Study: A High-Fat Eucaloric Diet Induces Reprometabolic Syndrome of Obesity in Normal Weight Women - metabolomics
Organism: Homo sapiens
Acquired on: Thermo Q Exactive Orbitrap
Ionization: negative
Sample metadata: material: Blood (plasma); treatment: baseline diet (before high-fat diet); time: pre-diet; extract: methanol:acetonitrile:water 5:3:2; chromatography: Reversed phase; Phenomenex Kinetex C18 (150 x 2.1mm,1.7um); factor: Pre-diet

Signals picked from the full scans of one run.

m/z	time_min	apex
313.996	0.48	5.2e4
173.056	0.48	4.6e4
133.013	0.48	3.3e4
686.527	0.48	2.3e5
510.523	0.48	1.8e5
688.524	0.48	1.0e5
244.998	0.48	3.1e4
677.541	0.49	1.6e5
843.059	0.49	8.6e4
678.540	0.49	1.1e5
257.008	0.49	1.1e5
339.014	0.50	3.1e5
668.055	0.50	2.7e5
123.543	0.50	2.5e5
88.038	0.50	1.3e5
73.231	0.50	8.4e4
330.095	0.51	3.9e5
304.001	0.51	3.8e5
299.020	0.51	3.5e5
171.000	0.51	3.4e5
347.021	0.51	3.2e5
188.971	0.51	3.1e5
100.039	0.51	2.9e5
375.036	0.51	2.8e5
271.025	0.51	2.7e5
283.025	0.51	2.6e5
101.047	0.51	2.6e5
82.258	0.51	2.3e5
169.977	0.51	2.3e5
174.955	0.51	2.2e5
98.965	0.51	2.1e5
130.031	0.51	2.1e5
176.992	0.51	1.9e5
177.992	0.51	1.8e5
681.034	0.51	1.8e5
172.008	0.51	1.8e5
263.010	0.51	1.7e5
311.020	0.51	1.6e5
212.959	0.51	1.6e5
211.987	0.51	1.5e5
140.002	0.51	1.5e5
256.001	0.51	1.5e5
254.994	0.51	1.4e5
202.987	0.51	1.4e5
332.027	0.51	1.4e5
361.020	0.51	1.4e5
412.983	0.51	1.4e5
305.063	0.51	1.3e5
197.056	0.51	1.3e5
183.993	0.51	1.2e5
229.984	0.51	1.2e5
269.009	0.51	1.1e5
214.025	0.51	1.1e5
97.967	0.51	9.7e4
373.009	0.51	9.5e4
163.003	0.51	9.0e4
257.022	0.51	8.4e4
75.228	0.51	7.7e4
87.250	0.51	6.0e4
444.970	0.51	3.5e5
951.159	0.51	3.5e5
216.070	0.51	2.8e5
231.062	0.51	2.4e5
644.092	0.51	2.4e5
391.009	0.51	2.2e5
605.144	0.51	2.1e5
352.015	0.51	1.9e5
337.021	0.51	1.9e5
273.073	0.51	1.8e5
345.026	0.51	1.7e5
486.061	0.51	1.7e5
663.061	0.51	1.6e5
387.035	0.51	1.4e5
969.131	0.51	1.3e5
316.993	0.51	1.3e5
340.013	0.51	1.2e5
496.046	0.51	1.2e5
649.046	0.51	1.1e5
323.001	0.51	1.1e5
138.030	0.51	1.0e5
69.014	0.51	1.0e5
125.986	0.51	9.8e4
143.959	0.51	8.9e4
105.073	0.51	8.3e4
228.075	0.51	7.4e4
683.035	0.51	7.1e4
627.091	0.51	6.6e4
87.031	0.51	5.7e4
160.024	0.52	2.9e5
207.014	0.52	1.5e5
411.020	0.52	1.3e5
405.028	0.52	1.2e5
171.077	0.52	8.7e4
129.018	0.52	3.7e5
111.007	0.52	3.1e5
194.927	0.52	2.8e5
97.958	0.52	1.2e5
98.963	0.52	8.5e4
315.058	0.53	2.0e5
247.094	0.53	3.5e5
105.018	0.53	2.6e5
206.860	0.53	1.3e5
229.083	0.53	8.8e4
194.936	0.53	8.7e4
365.005	0.54	3.3e5
168.835	0.54	3.0e5
402.954	0.54	3.0e5
351.013	0.54	2.7e5
411.031	0.54	2.3e5
172.829	0.54	2.0e5
154.898	0.54	1.7e5
446.976	0.54	1.5e5
692.006	0.54	1.4e5
378.019	0.54	1.4e5
209.030	0.54	1.2e5
775.014	0.54	1.2e5
757.042	0.54	1.1e5
404.951	0.54	1.1e5
386.977	0.54	1.1e5
386.989	0.54	1.0e5
351.977	0.54	1.0e5
727.981	0.54	1.0e5
772.007	0.54	9.2e4
729.980	0.54	7.5e4
430.988	0.54	7.5e4
150.859	0.54	7.0e4
206.869	0.54	3.5e5
444.982	0.54	3.5e5
147.029	0.54	2.5e5
208.867	0.54	2.1e5
420.927	0.54	1.6e5
710.010	0.54	9.5e4
174.828	0.54	9.3e4
384.977	0.54	9.2e4
453.896	0.54	8.4e4
176.935	0.54	8.0e4
435.984	0.54	7.8e4
395.967	0.54	7.4e4
362.999	0.54	7.0e4
154.918	0.54	5.6e4
174.946	0.55	9.8e4
441.972	0.55	8.3e4
381.487	0.55	7.9e4
115.002	0.55	5.7e4
460.993	0.55	2.5e5
256.016	0.55	2.0e5
185.949	0.55	1.9e5
479.946	0.55	1.7e5
760.952	0.55	1.5e5
194.946	0.55	1.3e5
161.011	0.55	1.1e5
726.972	0.55	1.1e5
156.983	0.55	9.8e4
466.984	0.55	9.1e4
149.011	0.55	8.6e4
447.982	0.55	7.9e4
127.014	0.55	7.7e4
115.014	0.55	7.1e4
437.980	0.55	7.1e4
166.061	0.55	6.7e4
106.013	0.55	5.5e4
176.928	0.55	5.3e4
170.056	0.55	5.1e4
300.005	0.56	3.8e5
85.999	0.56	3.8e5
274.105	0.56	3.6e5
342.987	0.56	3.2e5
299.986	0.56	3.0e5
180.859	0.56	2.5e5
125.034	0.56	2.5e5
74.939	0.56	2.2e5
149.044	0.56	2.1e5
305.977	0.56	2.1e5
174.860	0.56	1.9e5
383.485	0.56	1.8e5
177.859	0.56	1.8e5
200.973	0.56	1.7e5
164.835	0.56	1.7e5
227.984	0.56	1.6e5
152.046	0.56	1.5e5
201.802	0.56	1.3e5
217.083	0.56	1.2e5
193.035	0.56	1.2e5
140.045	0.56	1.2e5
161.841	0.56	1.1e5
131.001	0.56	1.1e5
485.978	0.56	1.1e5
375.985	0.56	1.0e5
180.855	0.56	9.6e4
196.894	0.56	8.3e4
178.949	0.56	7.4e4
422.479	0.56	7.3e4
353.060	0.56	5.4e4
377.956	0.56	3.7e5
123.948	0.56	3.7e5
355.985	0.56	3.6e5
354.986	0.56	3.5e5
462.990	0.56	3.4e5
340.001	0.56	3.4e5
356.983	0.56	3.3e5
330.482	0.56	3.0e5
368.985	0.56	2.6e5
464.986	0.56	2.4e5
106.921	0.56	2.4e5
409.986	0.56	2.3e5
358.980	0.56	2.2e5
415.948	0.56	2.1e5
432.976	0.56	2.0e5
461.992	0.56	1.8e5
331.481	0.56	1.8e5
357.982	0.56	1.7e5
407.990	0.56	1.7e5
434.972	0.56	1.5e5
91.965	0.56	1.5e5
382.485	0.56	1.5e5
332.479	0.56	1.3e5
176.858	0.56	1.3e5
173.081	0.56	1.2e5
208.934	0.56	1.2e5
124.990	0.56	1.2e5
302.981	0.56	1.1e5
353.987	0.56	1.1e5
513.996	0.56	9.8e4
487.975	0.56	9.3e4
384.484	0.56	9.1e4
150.888	0.56	8.8e4
98.972	0.56	8.7e4
148.972	0.56	7.7e4
199.037	0.56	7.5e4
126.018	0.56	6.6e4
230.801	0.56	6.3e4
152.001	0.56	5.7e4
158.962	0.56	4.8e4
328.485	0.57	3.8e5
724.975	0.57	2.6e5
108.918	0.57	2.3e5
290.993	0.57	2.3e5
463.988	0.57	1.8e5
489.491	0.57	1.8e5
327.486	0.57	1.7e5
178.858	0.57	1.7e5
515.993	0.57	1.6e5
421.481	0.57	1.5e5
408.987	0.57	1.5e5
517.989	0.57	1.3e5
252.974	0.57	1.3e5
370.980	0.57	1.2e5
189.040	0.57	1.1e5
490.490	0.57	1.1e5
190.892	0.57	1.0e5
420.482	0.57	9.7e4
762.948	0.57	9.4e4
123.019	0.57	9.0e4
192.889	0.57	8.9e4
224.007	0.57	7.6e4
234.803	0.57	7.3e4
169.006	0.57	7.0e4
210.931	0.57	5.3e4
228.804	0.57	4.7e4
156.865	0.58	2.9e5
176.836	0.58	2.2e5
151.873	0.58	2.0e5
160.061	0.58	2.0e5
76.987	0.58	1.7e5
182.031	0.58	1.6e5
156.924	0.58	1.2e5
140.011	0.58	1.2e5
116.003	0.58	1.1e5
179.860	0.58	9.6e4
286.026	0.58	8.9e4
222.010	0.58	8.2e4
99.007	0.58	6.7e4
293.992	0.58	6.4e4
118.000	0.58	6.0e4
126.903	0.58	4.8e4
289.995	0.58	3.8e5
154.927	0.58	3.1e5
204.994	0.58	3.0e5
84.008	0.58	2.6e5
96.921	0.58	1.8e5
165.837	0.58	1.6e5
200.931	0.58	1.6e5
191.055	0.58	1.4e5
144.922	0.58	1.1e5
100.932	0.58	1.1e5
198.934	0.58	1.0e5
167.996	0.58	1.0e5
139.025	0.58	7.9e4
246.882	0.58	7.7e4
158.938	0.58	7.6e4
168.831	0.58	7.2e4
335.982	0.58	6.0e4
441.925	0.58	5.6e4
330.016	0.58	5.5e4
366.986	0.58	5.4e4
195.051	0.59	2.9e5
199.010	0.59	2.8e5
130.050	0.59	2.6e5
139.870	0.59	2.5e5
206.031	0.59	2.4e5
112.998	0.59	2.1e5
124.014	0.59	1.9e5
163.839	0.59	1.7e5
102.018	0.59	1.6e5
172.946	0.59	1.6e5
688.997	0.59	1.2e5
231.110	0.59	1.1e5
144.029	0.59	1.1e5
463.954	0.59	1.1e5
437.917	0.59	9.8e4
213.879	0.59	8.9e4
369.983	0.59	8.3e4
112.014	0.59	7.5e4
169.951	0.59	7.2e4
96.019	0.59	6.8e4
710.980	0.59	6.3e4
84.019	0.59	4.3e4
80.024	0.59	3.6e4
136.050	0.59	3.3e5
99.019	0.59	3.2e5
141.066	0.59	3.1e5
127.000	0.59	2.3e5
107.024	0.59	2.3e5
141.016	0.59	2.0e5
226.976	0.59	2.0e5
71.012	0.59	2.0e5
108.019	0.59	1.8e5
187.009	0.59	1.6e5
169.863	0.59	1.6e5
165.040	0.59	1.5e5
172.993	0.59	1.5e5
134.035	0.59	1.5e5
138.889	0.59	1.4e5
244.968	0.59	1.3e5
158.978	0.59	1.2e5
100.003	0.59	1.2e5
148.051	0.59	1.1e5
443.921	0.59	1.1e5
90.018	0.59	1.0e5
215.936	0.59	9.8e4
173.962	0.59	9.6e4
155.045	0.59	8.6e4
201.025	0.59	8.5e4
110.023	0.59	8.3e4
165.004	0.59	7.9e4
138.920	0.59	7.8e4
100.039	0.59	7.6e4
139.050	0.59	7.3e4
101.034	0.59	6.5e4
150.066	0.59	5.7e4
189.087	0.59	5.7e4
121.013	0.59	5.6e4
220.960	0.59	4.8e4
104.952	0.59	3.9e4
135.970	0.60	3.5e5
146.982	0.60	3.3e5
157.061	0.60	3.1e5
181.036	0.60	3.0e5
171.077	0.60	3.0e5
122.035	0.60	2.8e5
98.965	0.60	2.4e5
118.898	0.60	2.4e5
260.024	0.60	1.9e5
157.011	0.60	1.9e5
110.035	0.60	1.8e5
152.886	0.60	1.5e5
73.028	0.60	1.5e5
143.045	0.60	1.3e5
148.979	0.60	1.2e5
144.065	0.60	1.2e5
73.969	0.60	1.2e5
201.038	0.60	1.2e5
187.041	0.60	1.1e5
133.049	0.60	9.8e4
254.990	0.60	8.2e4
142.050	0.60	7.8e4
118.040	0.60	7.4e4
112.039	0.60	6.8e4
188.971	0.60	6.5e4
119.024	0.60	6.1e4
127.039	0.60	6.0e4
132.056	0.60	5.6e4
156.998	0.60	4.9e4
159.077	0.60	3.7e4
66.008	0.60	3.7e4
111.055	0.60	3.4e4
110.043	0.60	3.3e4
321.966	0.60	2.8e5
162.893	0.60	2.8e5
255.087	0.60	2.2e5
159.893	0.60	2.0e5
156.894	0.60	1.9e5
181.050	0.60	1.7e5
100.998	0.60	1.6e5
128.009	0.60	1.4e5
124.039	0.60	1.3e5
164.895	0.60	1.2e5
84.989	0.60	1.0e5
144.011	0.60	6.6e4
172.957	0.61	3.5e5
